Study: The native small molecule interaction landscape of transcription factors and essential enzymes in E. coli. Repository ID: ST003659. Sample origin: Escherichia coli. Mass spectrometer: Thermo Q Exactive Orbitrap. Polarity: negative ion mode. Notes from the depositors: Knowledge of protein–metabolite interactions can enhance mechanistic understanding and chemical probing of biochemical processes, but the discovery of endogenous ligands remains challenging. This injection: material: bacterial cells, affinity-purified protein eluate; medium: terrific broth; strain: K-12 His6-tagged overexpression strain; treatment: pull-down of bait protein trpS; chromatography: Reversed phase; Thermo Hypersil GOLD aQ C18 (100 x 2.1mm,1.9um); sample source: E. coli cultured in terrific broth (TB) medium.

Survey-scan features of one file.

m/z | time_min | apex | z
144.054 | 6.38 | 2.1e4 | -
167.107 | 6.38 | 1.7e4 | -
130.086 | 6.40 | 4.6e4 | -
369.300 | 6.40 | 4.3e4 | -
394.763 | 6.40 | 2.6e4 | -
118.040 | 6.40 | 2.4e4 | -
261.222 | 6.40 | 2.3e4 | -
294.982 | 6.42 | 5.1e4 | -
285.207 | 6.42 | 3.4e4 | -
399.311 | 6.42 | 2.7e4 | -
149.063 | 6.42 | 2.5e4 | -
165.091 | 6.42 | 1.8e4 | -
234.157 | 6.44 | 2.5e4 | -
327.217 | 6.44 | 1.9e4 | -
338.795 | 6.46 | 5.1e4 | -
325.165 | 6.46 | 3.7e4 | -
249.149 | 6.46 | 2.8e4 | -
125.899 | 6.48 | 1.2e5 | -
350.860 | 6.48 | 1.1e5 | -
241.976 | 6.48 | 8.8e4 | -
274.880 | 6.48 | 7.7e4 | -
340.795 | 6.48 | 7.1e4 | -
270.904 | 6.48 | 5.7e4 | -
286.002 | 6.48 | 5.4e4 | -
209.154 | 6.48 | 4.7e4 | -
339.796 | 6.48 | 3.7e4 | -
176.894 | 6.48 | 2.9e4 | -
195.138 | 6.48 | 2.9e4 | -
342.798 | 6.48 | 2.5e4 | -
165.058 | 6.48 | 2.5e4 | -
157.013 | 6.48 | 2.5e4 | -
403.197 | 6.48 | 2.4e4 | -
316.847 | 6.48 | 2.3e4 | -
161.035 | 6.48 | 2.3e4 | -
226.108 | 6.48 | 2.3e4 | -
236.105 | 6.50 | 1.3e5 | -
221.154 | 6.50 | 8.1e4 | -
225.149 | 6.50 | 5.0e4 | -
300.018 | 6.50 | 4.0e4 | -
329.233 | 6.50 | 2.9e4 | -
258.818 | 6.50 | 2.7e4 | -
295.155 | 6.52 | 6.3e4 | -
186.040 | 6.52 | 2.8e4 | -
250.144 | 6.54 | 8.9e4 | -
341.197 | 6.54 | 2.4e4 | -
297.098 | 6.54 | 2.2e4 | -
144.102 | 6.54 | 2.1e4 | -
123.080 | 6.54 | 1.9e4 | -
147.083 | 6.56 | 6.1e4 | -
154.050 | 6.56 | 4.1e4 | -
127.002 | 6.56 | 2.3e4 | -
262.976 | 6.58 | 1.2e5 | -
341.233 | 6.58 | 5.0e4 | -
355.203 | 6.58 | 4.3e4 | -
397.186 | 6.58 | 4.0e4 | -
177.094 | 6.58 | 3.0e4 | -
344.979 | 6.61 | 1.1e5 | -
280.983 | 6.61 | 1.0e5 | -
241.038 | 6.61 | 8.6e4 | -
217.180 | 6.61 | 3.5e4 | -
255.160 | 6.61 | 2.1e4 | -
241.870 | 6.65 | 6.1e4 | -
411.347 | 6.65 | 5.3e4 | -
311.223 | 6.65 | 4.5e4 | -
241.180 | 6.65 | 4.0e4 | -
151.987 | 6.65 | 3.8e4 | -
316.192 | 6.65 | 2.8e4 | -
315.181 | 6.65 | 2.7e4 | -
262.852 | 6.65 | 2.6e4 | -
336.795 | 6.65 | 2.6e4 | -
152.070 | 6.65 | 2.6e4 | -
144.054 | 6.65 | 2.5e4 | -
233.066 | 6.65 | 2.3e4 | -
169.848 | 6.67 | 6.8e4 | -
119.024 | 6.67 | 3.7e4 | -
235.871 | 6.67 | 3.5e4 | -
118.040 | 6.67 | 2.4e4 | -
413.218 | 6.67 | 2.3e4 | -
325.238 | 6.69 | 4.3e4 | -
463.291 | 6.69 | 2.9e4 | -
209.081 | 6.69 | 2.7e4 | -
237.113 | 6.69 | 2.4e4 | -
130.058 | 6.69 | 2.4e4 | -
212.092 | 6.69 | 2.1e4 | -
279.917 | 6.71 | 9.2e4 | -
197.154 | 6.71 | 5.7e4 | -
259.819 | 6.71 | 4.3e4 | -
315.254 | 6.71 | 4.2e4 | -
301.038 | 6.71 | 3.8e4 | -
214.181 | 6.71 | 3.7e4 | -
133.065 | 6.71 | 3.4e4 | -
179.034 | 6.71 | 2.4e4 | -
399.275 | 6.73 | 4.7e4 | -
380.032 | 6.73 | 3.8e4 | -
227.985 | 6.73 | 3.2e4 | -
161.035 | 6.73 | 2.7e4 | -
144.110 | 6.73 | 2.4e4 | -
210.040 | 6.73 | 2.3e4 | -
139.002 | 6.75 | 2.7e4 | -
228.983 | 6.75 | 2.7e4 | -
